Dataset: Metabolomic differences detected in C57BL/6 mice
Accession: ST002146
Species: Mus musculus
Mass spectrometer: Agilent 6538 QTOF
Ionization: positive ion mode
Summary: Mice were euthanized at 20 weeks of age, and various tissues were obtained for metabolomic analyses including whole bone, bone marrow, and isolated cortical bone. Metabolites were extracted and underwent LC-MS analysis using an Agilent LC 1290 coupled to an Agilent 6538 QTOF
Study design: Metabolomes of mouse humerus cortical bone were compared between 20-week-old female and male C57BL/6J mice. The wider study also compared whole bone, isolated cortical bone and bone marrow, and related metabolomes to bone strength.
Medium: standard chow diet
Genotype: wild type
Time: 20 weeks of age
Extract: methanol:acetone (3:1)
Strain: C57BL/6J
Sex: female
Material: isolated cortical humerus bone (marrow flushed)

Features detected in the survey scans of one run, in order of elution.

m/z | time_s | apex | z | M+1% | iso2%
196.860 | 1326 | 1.6e3 | - | - | -
538.769 | 1326 | 1.4e3 | - | - | -
705.573 | 1326 | 1.4e3 | - | - | -
308.853 | 1327 | 4.0e3 | - | - | -
281.839 | 1327 | 3.0e3 | - | - | -
252.893 | 1327 | 1.8e3 | - | - | -
354.840 | 1327 | 1.4e3 | - | - | -
260.925 | 1327 | 1.3e3 | - | - | -
192.941 | 1329 | 3.8e3 | - | - | -
172.089 | 1329 | 1.8e3 | - | - | -
269.860 | 1329 | 1.5e3 | - | - | -
327.820 | 1329 | 1.3e3 | - | - | -
305.148 | 1330 | 4.5e3 | - | - | -
267.113 | 1330 | 1.6e3 | - | - | -
471.847 | 1330 | 1.3e3 | - | - | -
158.066 | 1331 | 2.6e3 | - | - | -
225.875 | 1331 | 2.3e3 | - | - | -
386.873 | 1331 | 1.8e3 | - | - | -
189.134 | 1331 | 1.5e3 | - | - | -
365.127 | 1331 | 1.3e3 | - | - | -
419.805 | 1331 | 1.1e3 | - | - | -
140.899 | 1331 | 1.1e3 | - | - | -
245.095 | 1333 | 4.1e3 | - | - | -
161.101 | 1333 | 2.9e3 | - | - | -
318.884 | 1333 | 1.7e3 | - | - | -
291.870 | 1333 | 1.4e3 | - | - | -
193.159 | 1333 | 1.3e3 | - | - | -
522.849 | 1333 | 1.2e3 | - | - | -
529.806 | 1333 | 1.1e3 | - | - | -
175.118 | 1334 | 2.6e3 | - | - | -
291.116 | 1334 | 1.9e3 | - | - | -
438.187 | 1334 | 1.7e3 | - | - | -
301.895 | 1334 | 1.7e3 | - | - | -
303.135 | 1334 | 1.6e3 | - | - | -
128.952 | 1334 | 1.4e3 | - | - | -
464.885 | 1334 | 1.2e3 | - | - | -
132.063 | 1334 | 1.1e3 | - | - | -
213.139 | 1335 | 1.9e3 | - | - | -
180.147 | 1335 | 1.6e3 | - | - | -
293.863 | 1335 | 1.3e3 | - | - | -
177.010 | 1335 | 1.2e3 | - | - | -
233.906 | 1337 | 2.6e3 | - | - | -
427.839 | 1337 | 1.3e3 | - | - | -
138.904 | 1337 | 1.3e3 | - | - | -
437.190 | 1338 | 4.1e3 | - | - | -
338.337 | 1338 | 2.1e3 | - | - | -
268.262 | 1338 | 1.8e3 | - | - | -
336.925 | 1338 | 1.8e3 | - | - | -
709.810 | 1338 | 1.7e3 | - | - | -
203.061 | 1338 | 1.3e3 | - | - | -
920.733 | 1338 | 1.1e3 | - | - | -
305.154 | 1339 | 6.4e3 | - | - | -
162.996 | 1339 | 3.5e3 | - | - | -
176.062 | 1339 | 2.1e3 | - | - | -
119.123 | 1339 | 1.6e3 | - | - | -
495.827 | 1339 | 1.5e3 | - | - | -
658.817 | 1339 | 1.4e3 | - | - | -
186.907 | 1341 | 1.6e3 | - | - | -
282.271 | 1341 | 1.4e3 | - | - | -
359.856 | 1341 | 1.4e3 | - | - | -
271.147 | 1341 | 1.3e3 | - | - | -
245.133 | 1342 | 4.3e3 | - | - | -
206.890 | 1342 | 3.7e3 | - | - | -
252.871 | 1342 | 2.4e3 | - | - | -
355.279 | 1342 | 1.9e3 | - | - | -
590.826 | 1342 | 1.7e3 | - | - | -
242.840 | 1342 | 1.4e3 | - | - | -
400.821 | 1342 | 1.4e3 | - | - | -
320.855 | 1342 | 1.1e3 | - | - | -
420.875 | 1344 | 4.7e3 | - | - | -
368.423 | 1344 | 2.2e3 | - | - | -
369.880 | 1344 | 2.0e3 | - | - | -
421.896 | 1344 | 1.8e3 | - | - | -
276.875 | 1344 | 1.2e3 | - | - | -
214.248 | 1344 | 1.2e3 | - | - | -
174.143 | 1345 | 3.8e3 | - | - | -
682.803 | 1345 | 1.5e3 | - | - | -
437.867 | 1346 | 4.0e3 | - | - | -
208.886 | 1346 | 2.8e3 | - | - | -
767.773 | 1346 | 1.6e3 | - | - | -
563.812 | 1346 | 1.3e3 | - | - | -
240.224 | 1348 | 1.5e3 | - | - | -
588.807 | 1348 | 1.4e3 | - | - | -
315.181 | 1348 | 1.2e3 | - | - | -
920.745 | 1348 | 1.1e3 | - | - | -
668.610 | 1348 | 1.1e3 | - | - | -
810.739 | 1348 | 1.1e3 | - | - | -
298.340 | 1349 | 2.1e3 | - | - | -
286.900 | 1349 | 1.4e3 | - | - | -
439.863 | 1349 | 1.4e3 | - | - | -
344.861 | 1349 | 1.4e3 | - | - | -
190.918 | 1349 | 1.3e3 | - | - | -
304.292 | 1349 | 1.3e3 | - | - | -
148.932 | 1349 | 1.2e3 | - | - | -
550.620 | 1350 | 4.2e3 | 1 | 50 | -
233.911 | 1350 | 2.1e3 | - | - | -
165.135 | 1350 | 1.9e3 | - | - | -
228.949 | 1350 | 1.4e3 | - | - | -
463.296 | 1350 | 1.2e3 | - | - | -
724.778 | 1350 | 1.1e3 | - | - | -
